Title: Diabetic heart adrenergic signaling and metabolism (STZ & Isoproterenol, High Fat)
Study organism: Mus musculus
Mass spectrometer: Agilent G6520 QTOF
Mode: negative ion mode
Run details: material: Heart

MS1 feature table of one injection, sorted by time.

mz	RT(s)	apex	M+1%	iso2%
120.038	1629	8.2e2	-	-
418.250	1629	7.1e2	-	-
1100.163	1630	1.3e3	-	-
1100.405	1630	1.2e3	-	-
138.941	1630	7.0e2	-	-
197.809	1630	7.0e2	-	-
729.360	1630	6.1e2	-	-
213.187	1631	1.1e3	-	-
335.189	1631	1.1e3	-	-
391.278	1631	1.0e3	-	-
233.042	1631	9.6e2	-	-
450.304	1631	6.7e2	-	-
345.083	1631	5.9e2	-	-
1123.038	1631	5.7e2	-	-
594.967	1632	8.6e2	-	-
523.105	1632	7.5e2	-	-
499.278	1632	6.5e2	-	-
1100.538	1633	1.1e3	-	-
1084.403	1633	8.4e2	-	-
385.066	1633	7.1e2	-	-
274.055	1633	6.5e2	-	-
665.333	1633	6.0e2	-	-
275.108	1634	1.1e3	-	-
325.032	1635	1.3e3	-	-
463.285	1635	8.9e2	-	-
459.305	1635	8.4e2	-	-
321.208	1635	8.1e2	-	-
276.928	1635	5.9e2	-	-
247.049	1636	1.0e3	-	-
473.288	1636	1.0e3	-	-
501.275	1636	8.3e2	-	-
462.280	1636	6.8e2	-	-
316.887	1636	6.4e2	-	-
397.863	1636	6.0e2	-	-
643.370	1636	5.8e2	-	-
580.966	1637	8.3e2	-	-
1084.263	1637	7.7e2	-	-
1010.004	1637	7.3e2	-	-
257.820	1637	6.1e2	-	-
644.963	1638	9.1e2	-	-
445.286	1638	6.6e2	-	-
361.195	1638	6.5e2	-	-
353.200	1639	1.2e3	-	-
314.904	1639	9.6e2	-	-
488.283	1639	7.4e2	-	-
446.135	1639	6.9e2	-	-
325.026	1640	1.1e3	-	-
607.379	1640	8.2e2	-	-
291.094	1640	7.0e2	-	-
279.231	1640	5.7e2	-	-
579.078	1642	1.2e3	46	-
569.100	1642	9.8e2	45	-
312.175	1642	9.4e2	-	-
593.129	1642	7.1e2	-	-
522.116	1642	6.9e2	-	-
675.365	1642	6.2e2	-	-
440.878	1642	5.6e2	-	-
318.886	1643	8.7e2	-	-
428.142	1643	8.3e2	-	-
1010.002	1643	6.3e2	-	-
470.254	1643	5.7e2	-	-
111.001	1643	5.7e2	-	-
694.961	1643	5.6e2	-	-
177.041	1644	8.2e2	-	-
587.110	1644	7.9e2	-	-
581.074	1645	7.1e2	-	-
539.144	1645	6.9e2	-	-
249.037	1645	6.6e2	-	-
476.319	1645	5.7e2	-	-
613.901	1645	5.6e2	-	-
463.120	1646	1.2e3	-	-
280.905	1646	8.5e2	-	-
197.958	1646	7.7e2	-	-
349.206	1647	1.1e3	-	-
390.259	1647	8.5e2	-	-
350.861	1648	9.2e2	-	-
515.277	1648	6.7e2	-	-
361.194	1648	6.0e2	-	-
276.933	1648	5.8e2	-	-
367.239	1649	8.5e2	-	-
116.073	1649	5.6e2	-	-
289.057	1650	1.1e3	-	-
434.294	1650	9.4e2	-	-
321.204	1650	7.5e2	-	-
503.285	1650	7.1e2	-	-
693.973	1650	7.1e2	-	-
699.381	1650	6.8e2	-	-
192.910	1650	6.4e2	-	-
271.098	1650	5.7e2	-	-
281.247	1651	9.9e2	-	-
1010.002	1651	7.7e2	-	-
311.907	1651	6.7e2	-	-
517.274	1651	6.1e2	-	-
638.954	1651	5.9e2	-	-
444.237	1651	5.8e2	-	-
466.128	1653	8.3e2	-	-
261.130	1653	7.3e2	-	-
588.956	1653	6.0e2	-	-
347.212	1653	5.9e2	-	-
425.260	1654	1.0e3	-	-
638.211	1654	6.1e2	-	-
538.960	1654	5.8e2	-	-
275.107	1655	1.1e3	-	-
98.953	1655	7.1e2	-	-
389.301	1655	6.9e2	-	-
469.283	1655	6.7e2	-	-
513.305	1655	6.1e2	-	-
318.884	1656	9.2e2	-	-
156.947	1656	9.0e2	-	-
723.493	1656	7.2e2	-	-
313.907	1656	6.2e2	-	-
521.108	1656	5.9e2	-	-
363.217	1656	5.7e2	-	-
155.948	1657	1.1e3	-	-
208.071	1657	8.6e2	-	-
463.277	1657	8.5e2	-	-
406.239	1657	5.9e2	-	-
316.883	1658	8.8e2	-	-
501.267	1658	6.8e2	-	-
291.097	1658	6.4e2	-	-
404.232	1658	5.8e2	-	-
422.234	1659	1.1e3	-	-
351.221	1659	1.1e3	-	-
996.007	1660	6.9e2	-	-
437.286	1660	5.7e2	-	-
366.888	1661	6.6e2	-	-
311.910	1661	6.4e2	-	-
440.872	1661	5.8e2	-	-
395.247	1662	1.0e3	-	-
192.912	1662	7.3e2	-	-
991.954	1662	7.3e2	-	-
515.290	1662	6.4e2	-	-
513.289	1662	6.2e2	-	-
290.901	1662	5.7e2	-	-
138.938	1662	5.6e2	-	-
473.285	1663	7.9e2	-	-
439.275	1663	7.5e2	-	-
380.906	1663	6.3e2	-	-
483.300	1663	6.3e2	-	-
304.173	1663	6.2e2	-	-
432.267	1664	8.4e2	-	-
408.282	1664	6.3e2	-	-
202.056	1664	5.8e2	-	-
1159.994	1665	1.0e3	-	-
435.276	1665	7.1e2	-	-
516.154	1666	1.1e3	-	-
449.290	1666	1.0e3	-	-
311.173	1666	1.0e3	-	-
713.187	1666	9.0e2	-	-
601.246	1666	7.4e2	-	-
390.253	1666	7.3e2	-	-
276.932	1666	6.9e2	-	-
444.975	1666	6.0e2	-	-
335.227	1666	5.7e2	-	-
330.978	1667	8.9e2	-	-
247.048	1668	1.2e3	-	-
635.349	1669	7.1e2	45	-
503.280	1669	6.6e2	-	-
321.208	1669	6.6e2	-	-
518.145	1669	5.9e2	-	-
330.923	1670	1.1e3	-	-
416.267	1671	7.9e2	-	-
481.177	1671	7.8e2	-	-
358.882	1671	6.6e2	-	-
480.182	1672	1.1e3	-	-
311.169	1672	9.6e2	32	-
434.295	1672	6.4e2	-	-
281.250	1672	6.0e2	-	-
361.190	1672	5.9e2	-	-
660.203	1673	1.1e3	-	-
406.164	1673	8.7e2	-	-
197.958	1673	6.1e2	-	-
298.913	1673	5.7e2	-	-
715.183	1673	5.6e2	-	-
325.029	1674	1.2e3	-	-
269.248	1674	7.2e2	-	-
327.027	1674	6.4e2	-	-
209.936	1675	7.3e2	-	-
404.239	1675	6.0e2	-	-
192.908	1675	5.9e2	-	-
297.823	1675	5.7e2	-	-
444.974	1675	5.6e2	-	-
338.896	1676	8.1e2	-	-
318.151	1676	6.8e2	-	-
475.287	1676	6.6e2	-	-
260.923	1677	9.8e2	-	-
230.918	1677	7.2e2	-	-
138.941	1678	9.0e2	-	-
445.247	1678	6.5e2	-	-
310.905	1679	9.7e2	-	-
380.978	1680	1.1e3	-	-
156.949	1680	1.0e3	-	-
844.609	1680	7.7e2	-	-
519.112	1680	6.9e2	-	-
463.280	1680	5.8e2	-	-
1159.986	1681	8.6e2	-	-
311.911	1682	6.5e2	-	-
581.366	1683	7.1e2	-	-
553.200	1683	6.8e2	-	-
280.907	1683	6.5e2	-	-
635.362	1683	6.0e2	-	-
330.920	1684	1.2e3	-	-
579.143	1684	6.0e2	-	-
577.140	1685	6.1e2	-	-
208.074	1686	7.1e2	-	-
1159.996	1686	6.3e2	-	-
233.046	1687	1.1e3	-	-
273.885	1687	1.0e3	-	-
539.139	1687	6.0e2	-	-
253.022	1687	5.7e2	-	-
174.060	1688	1.0e3	-	-
249.035	1688	6.4e2	-	-
217.102	1688	5.6e2	-	-
177.042	1689	1.0e3	-	-
489.279	1689	7.1e2	-	-
247.046	1690	1.2e3	-	-
416.272	1690	7.5e2	-	-
463.281	1690	6.4e2	-	-
330.976	1691	8.7e2	-	-
332.916	1692	7.4e2	-	-
280.902	1693	8.0e2	-	-
256.237	1694	1.1e3	-	-
247.051	1694	1.0e3	-	-
291.091	1695	7.9e2	-	-
302.932	1695	7.6e2	-	-
280.986	1695	6.8e2	-	-
335.903	1696	8.8e2	-	-
447.275	1696	8.0e2	-	-
475.304	1696	5.6e2	-	-
465.133	1697	1.0e3	-	-
291.097	1697	1.0e3	-	-
314.904	1697	9.4e2	-	-
589.172	1697	8.2e2	-	-
553.194	1697	7.5e2	-	-
449.287	1697	6.1e2	-	-
270.894	1697	5.7e2	-	-
313.253	1698	6.5e2	-	-
553.200	1698	6.3e2	-	-
369.243	1699	8.5e2	-	-
489.288	1699	8.3e2	-	-
695.174	1700	5.7e2	-	-
474.274	1700	5.6e2	-	-
273.885	1701	1.0e3	-	-
275.106	1704	9.8e2	-	-
302.928	1704	7.9e2	-	-
311.166	1705	7.6e2	-	-
416.268	1705	6.8e2	-	-
380.904	1705	6.5e2	-	-
1010.001	1705	6.3e2	-	-
313.257	1705	6.2e2	-	-
335.905	1706	9.3e2	-	-
432.261	1706	6.3e2	-	-
233.042	1707	1.3e3	-	-
338.894	1707	8.2e2	-	-
445.230	1707	7.0e2	-	-
116.072	1707	6.7e2	-	-
361.190	1707	6.3e2	-	-
1017.963	1707	6.2e2	-	-
602.237	1709	7.7e2	-	-
461.284	1709	7.3e2	-	-
159.892	1709	6.3e2	-	-
242.962	1709	5.9e2	-	-
409.241	1710	6.0e2	-	-
368.247	1710	5.9e2	-	-
448.268	1710	5.7e2	-	-
327.031	1710	5.7e2	-	-
260.920	1711	1.0e3	-	-
177.043	1712	8.5e2	-	-
271.101	1712	8.0e2	-	-
120.039	1712	7.1e2	-	-
333.269	1713	1.0e3	-	-
440.871	1713	7.0e2	-	-
208.071	1714	9.6e2	-	-
156.948	1714	7.5e2	-	-
691.969	1714	7.0e2	-	-
489.277	1714	6.1e2	-	-
407.269	1715	1.1e3	-	-
247.048	1716	1.0e3	-	-
442.139	1717	6.7e2	-	-
325.030	1718	1.1e3	-	-
465.124	1718	1.1e3	-	-
242.178	1718	6.7e2	-	-
273.883	1719	1.1e3	-	-
247.052	1719	1.1e3	-	-
274.882	1719	9.9e2	-	-
298.914	1719	8.3e2	-	-
156.949	1720	6.8e2	-	-
380.975	1721	1.0e3	-	-
489.286	1721	8.2e2	-	-
232.998	1722	1.1e3	-	-
233.045	1722	1.1e3	-	-
318.882	1722	8.3e2	-	-
280.904	1723	8.7e2	-	-
693.974	1723	7.4e2	-	-
691.977	1723	6.1e2	-	-
289.061	1724	1.2e3	-	-
316.883	1724	8.0e2	-	-
280.983	1724	6.8e2	-	-
345.083	1724	6.0e2	-	-
501.266	1725	5.8e2	-	-
380.903	1727	9.0e2	-	-
293.179	1728	8.5e2	-	-
335.901	1728	7.5e2	-	-
313.914	1728	6.1e2	-	-
197.959	1728	5.8e2	-	-
233.048	1729	1.3e3	-	-
138.942	1729	7.1e2	-	-
330.919	1730	1.0e3	-	-
461.287	1730	8.1e2	-	-
174.952	1731	7.7e2	-	-
871.627	1731	7.6e2	32	-
171.139	1731	7.5e2	-	-
695.176	1731	7.2e2	54	-
196.906	1732	1.3e3	-	-
338.898	1732	7.0e2	-	-
276.933	1733	8.2e2	-	-
291.095	1733	8.0e2	-	-
339.200	1733	5.9e2	-	-
433.290	1735	9.5e2	-	-
406.157	1735	8.8e2	-	-
330.979	1735	8.1e2	-	-
581.959	1735	5.7e2	-	-
280.903	1736	9.0e2	-	-
120.038	1736	6.6e2	-	-
889.959	1737	5.7e2	-	-
156.947	1737	5.6e2	-	-
335.904	1738	8.4e2	-	-
273.888	1739	8.1e2	-	-
318.885	1739	7.0e2	-	-
693.967	1739	5.9e2	-	-
313.907	1739	5.6e2	-	-
392.295	1741	8.6e2	-	-
422.236	1741	8.4e2	-	-
338.895	1742	6.5e2	-	-
465.132	1743	9.7e2	-	-
700.501	1743	8.0e2	-	-
311.173	1743	6.6e2	-	-
192.070	1743	6.5e2	-	-
330.924	1745	8.5e2	-	-
298.916	1745	5.7e2	-	-
938.998	1746	1.2e3	-	-
291.090	1746	8.0e2	-	-
310.901	1746	7.0e2	-	-
173.958	1747	1.1e3	-	-
314.907	1748	1.0e3	-	-
260.919	1748	9.9e2	-	-
422.232	1748	9.4e2	-	-
171.137	1748	8.4e2	-	-
271.098	1748	7.6e2	-	-
292.892	1749	1.2e3	-	-
407.273	1749	6.1e2	-	-
174.956	1750	1.0e3	-	-
192.911	1750	7.7e2	-	-
392.292	1751	1.0e3	-	-
174.059	1751	9.0e2	-	-
1010.008	1751	6.1e2	-	-
276.930	1751	6.1e2	-	-
443.134	1752	8.7e2	-	-
274.881	1752	7.9e2	-	-
325.026	1753	9.5e2	-	-
291.095	1753	9.0e2	-	-
338.891	1753	6.7e2	-	-
311.912	1754	6.5e2	-	-
197.808	1754	6.1e2	-	-
111.001	1754	5.9e2	-	-
177.042	1755	1.1e3	-	-
966.000	1755	7.4e2	-	-
195.032	1756	5.8e2	-	-
394.858	1756	5.7e2	-	-
274.884	1757	7.4e2	-	-
260.923	1758	8.3e2	-	-
313.910	1758	5.9e2	-	-
330.975	1759	9.6e2	-	-
380.904	1759	8.6e2	-	-
289.062	1760	1.3e3	-	-
430.975	1760	9.5e2	-	-
461.280	1760	6.8e2	-	-
358.882	1760	6.5e2	-	-
302.928	1760	6.2e2	-	-
361.193	1760	6.1e2	-	-
350.861	1761	8.6e2	-	-
302.932	1761	5.8e2	-	-
171.140	1762	8.0e2	-	-
199.170	1762	6.2e2	-	-
996.016	1762	5.9e2	-	-
380.976	1764	1.0e3	-	-
330.981	1764	8.6e2	-	-
157.123	1765	5.9e2	-	-
693.971	1767	8.0e2	-	-
291.089	1767	7.4e2	-	-
465.127	1768	1.1e3	-	-
332.916	1768	7.1e2	-	-
487.280	1769	5.7e2	-	-
311.168	1770	1.0e3	-	-
98.953	1770	5.8e2	-	-
337.899	1771	9.4e2	-	-
647.465	1771	8.5e2	-	-
635.208	1771	7.1e2	48	-
338.896	1772	6.0e2	-	-
293.180	1773	1.0e3	-	-
